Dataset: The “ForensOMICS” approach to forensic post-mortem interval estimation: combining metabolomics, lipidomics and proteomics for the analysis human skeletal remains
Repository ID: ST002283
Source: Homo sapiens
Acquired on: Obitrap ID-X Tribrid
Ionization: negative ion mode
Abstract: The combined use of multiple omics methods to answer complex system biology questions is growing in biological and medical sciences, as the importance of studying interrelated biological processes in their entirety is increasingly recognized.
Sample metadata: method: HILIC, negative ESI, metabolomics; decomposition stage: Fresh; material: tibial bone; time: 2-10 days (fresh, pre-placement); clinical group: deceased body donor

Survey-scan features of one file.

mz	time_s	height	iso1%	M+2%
480.278	115	4.4e4	-	-
485.276	115	4.3e4	-	-
719.123	115	4.0e4	-	-
637.411	115	3.5e4	-	-
671.434	115	3.1e4	-	-
576.318	115	3.1e4	-	-
361.203	115	6.8e4	-	-
511.078	115	4.5e4	48	-
695.512	115	3.4e4	-	-
711.386	115	3.2e4	-	-
651.373	116	1.4e5	33	-
673.355	116	7.3e4	54	-
613.105	116	6.3e4	100	-
618.361	116	5.9e4	-	-
729.495	116	5.0e4	59	-
749.080	116	4.9e4	-	-
481.363	116	3.6e4	-	-
355.175	116	3.6e4	-	-
371.064	116	1.4e5	32	17
378.224	116	1.3e5	-	-
615.460	116	1.2e5	49	-
627.500	116	1.2e5	49	-
771.543	116	1.2e5	57	15
621.417	116	1.1e5	51	-
645.417	116	1.0e5	33	-
413.229	116	7.3e4	-	-
624.319	116	6.7e4	-	-
395.151	116	6.7e4	-	-
699.539	116	6.7e4	49	-
765.585	116	6.4e4	47	-
743.601	116	6.0e4	-	-
737.558	116	5.6e4	71	-
636.430	116	5.3e4	-	-
611.432	116	5.3e4	-	-
619.401	116	4.9e4	-	-
619.366	116	4.9e4	-	-
623.430	116	4.6e4	-	-
625.322	116	4.5e4	-	-
567.461	116	3.7e4	-	-
383.142	116	3.6e4	-	-
639.428	116	3.5e4	-	-
884.975	116	3.4e4	-	-
455.140	116	3.2e4	-	-
354.263	116	3.2e4	-	-
450.924	116	2.9e4	-	-
389.075	116	2.9e4	-	-
637.445	117	5.1e4	47	-
623.473	117	4.3e4	62	-
446.211	117	4.3e4	-	-
596.378	117	4.0e4	-	-
445.131	117	3.4e4	-	-
431.183	117	3.4e4	-	-
665.475	117	3.4e4	-	-
606.473	117	2.9e4	-	-
433.216	118	8.3e4	-	-
665.389	118	6.4e4	56	-
609.471	118	5.8e4	37	-
433.010	118	5.6e4	38	-
601.448	118	5.4e4	-	-
701.555	118	3.5e4	-	-
510.233	118	3.3e4	-	-
410.160	118	3.0e4	-	-
373.201	118	1.3e5	-	-
593.476	118	1.0e5	40	-
553.329	118	9.4e4	53	-
785.558	118	7.0e4	61	-
604.350	118	6.7e4	34	-
449.212	118	5.9e4	-	-
687.371	118	5.5e4	-	-
497.026	118	5.3e4	-	-
633.470	118	5.1e4	51	-
611.486	118	4.9e4	-	-
643.491	118	4.8e4	50	-
638.335	118	4.8e4	-	-
635.432	118	4.8e4	-	-
507.029	118	4.6e4	-	-
650.444	118	4.6e4	-	-
667.401	118	4.5e4	-	-
375.023	118	3.9e4	-	-
365.248	118	3.7e4	-	-
559.134	118	3.3e4	-	-
719.538	118	3.3e4	-	-
627.122	118	3.2e4	-	-
389.229	118	3.2e4	-	-
644.379	118	3.0e4	-	-
543.007	118	3.0e4	-	-
357.012	118	3.0e4	-	-
386.268	118	3.0e4	-	-
633.418	118	2.9e4	-	-
437.252	118	2.9e4	-	-
387.285	119	1.4e5	19	-
543.160	119	1.3e5	32	-
679.135	119	6.0e4	-	-
472.227	119	5.2e4	-	-
504.278	119	3.8e4	-	-
540.214	119	3.4e4	-	-
603.464	119	3.2e4	-	-
671.472	119	1.4e5	57	-
676.460	119	6.4e4	55	-
659.432	119	5.3e4	-	-
423.159	119	5.2e4	-	-
366.233	119	5.1e4	-	-
524.249	119	4.7e4	-	-
647.430	119	4.4e4	-	-
743.511	119	4.2e4	51	-
668.526	119	3.9e4	-	-
569.191	119	3.7e4	-	-
413.252	119	3.1e4	-	-
617.475	120	1.0e5	38	-
625.448	120	1.0e5	34	-
455.263	120	9.4e4	-	-
611.147	120	7.0e4	-	-
679.405	120	6.1e4	-	-
709.526	120	5.4e4	-	-
701.387	120	4.9e4	49	-
733.554	120	4.6e4	-	-
421.028	120	4.1e4	-	-
610.503	120	3.6e4	-	-
653.444	120	3.5e4	-	-
619.460	120	3.2e4	-	-
636.519	121	9.4e4	44	-
645.508	121	9.2e4	63	-
365.216	121	7.5e4	-	-
751.574	121	6.0e4	65	-
456.342	121	4.8e4	-	-
476.176	121	4.0e4	-	-
417.209	121	3.8e4	-	-
371.258	121	3.2e4	-	-
391.265	121	4.4e4	-	-
459.148	121	4.3e4	-	-
658.501	121	4.0e4	-	-
485.067	121	3.8e4	-	-
585.341	121	3.7e4	-	-
465.054	121	3.5e4	-	-
865.407	121	2.9e4	-	-
521.081	122	9.3e4	41	37
355.284	122	9.2e4	-	-
729.434	122	7.7e4	-	-
415.244	122	7.0e4	27	-
368.233	122	6.8e4	-	-
405.241	122	6.3e4	-	-
709.466	122	4.4e4	-	-
453.280	122	4.4e4	-	-
723.155	122	4.3e4	-	-
424.176	122	3.5e4	-	-
374.205	122	3.2e4	-	-
478.292	122	1.2e5	29	-
585.097	122	1.2e5	39	37
525.377	122	1.0e5	40	-
635.484	122	8.7e4	37	-
614.506	122	7.9e4	-	-
669.529	122	7.6e4	-	-
629.516	122	7.6e4	45	-
627.461	122	7.5e4	42	-
409.305	122	6.0e4	39	-
909.210	122	4.9e4	-	-
509.099	122	4.7e4	47	-
438.332	122	4.5e4	-	-
687.475	122	4.4e4	44	-
445.083	122	4.3e4	-	-
797.420	122	3.8e4	-	-
667.492	122	3.7e4	-	-
649.487	122	3.5e4	-	-
362.268	122	3.4e4	-	-
744.605	122	3.2e4	-	-
428.281	122	3.2e4	-	-
500.231	122	2.9e4	-	-
647.523	123	1.3e5	56	-
425.256	123	1.3e5	29	-
641.475	123	1.0e5	63	-
651.502	123	9.6e4	-	-
572.210	123	6.4e4	-	-
465.284	123	4.6e4	-	-
581.047	123	4.5e4	45	-
400.284	123	4.3e4	-	-
655.168	123	4.2e4	-	-
875.225	123	2.9e4	-	-
632.000	124	7.2e4	-	-
510.982	124	6.3e4	-	-
669.504	124	5.5e4	-	-
682.997	124	3.6e4	-	-
851.259	124	3.5e4	-	-
419.217	124	3.3e4	-	-
679.532	124	3.3e4	51	-
919.641	124	3.2e4	66	-
524.998	124	1.2e5	-	-
795.528	124	6.7e4	-	-
889.241	124	6.3e4	-	-
961.440	124	5.0e4	-	-
373.273	124	4.8e4	-	-
382.248	125	6.1e4	-	-
705.574	125	5.8e4	-	-
728.986	125	5.6e4	-	-
694.532	125	4.8e4	-	-
541.268	125	4.4e4	-	-
805.555	125	4.3e4	79	-
384.222	125	4.1e4	-	-
603.008	125	3.9e4	-	-
841.440	125	3.6e4	60	-
658.331	125	3.1e4	-	-
